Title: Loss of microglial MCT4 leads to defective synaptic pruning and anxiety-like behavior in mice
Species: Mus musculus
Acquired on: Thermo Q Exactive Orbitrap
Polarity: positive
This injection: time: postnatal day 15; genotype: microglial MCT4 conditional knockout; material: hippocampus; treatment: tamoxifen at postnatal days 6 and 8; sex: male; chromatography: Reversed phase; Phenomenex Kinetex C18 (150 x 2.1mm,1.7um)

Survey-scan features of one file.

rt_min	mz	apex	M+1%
2.43	89.617	6.5e3	-
2.43	81.617	6.3e3	-
2.43	89.841	6.2e3	-
2.43	81.505	5.7e3	-
2.43	85.505	4.8e3	-
2.43	84.731	3.7e3	-
2.43	89.729	3.0e3	-
2.43	81.729	2.8e3	-
2.43	838.537	2.3e3	-
2.43	840.553	2.3e3	-
2.43	861.620	2.2e3	-
2.44	432.256	3.1e3	-
2.44	87.622	3.1e3	-
2.44	111.522	2.9e3	-
2.44	282.279	2.2e3	-
2.45	342.337	3.8e3	-
2.46	124.087	1.0e5	-
2.46	74.071	4.6e4	-
2.46	324.290	6.8e3	-
2.46	330.228	5.6e3	-
2.46	120.056	5.5e3	-
2.46	81.505	4.3e3	-
2.46	148.087	3.8e3	-
2.46	144.976	3.7e3	-
2.46	89.953	3.2e3	-
2.46	101.068	2.7e3	-
2.47	554.288	8.6e4	28
2.47	228.232	7.6e4	16
2.47	743.542	2.8e3	-
2.47	307.212	2.4e3	-
2.50	254.248	5.0e5	15
2.50	798.542	2.2e4	41
2.50	114.091	7.4e3	-
2.50	174.128	4.1e3	-
2.51	170.097	2.6e5	-
2.51	367.336	2.2e5	30
2.51	105.042	1.7e5	-
2.51	84.508	3.3e4	-
2.51	105.954	7.3e3	-
2.51	106.951	6.5e3	-
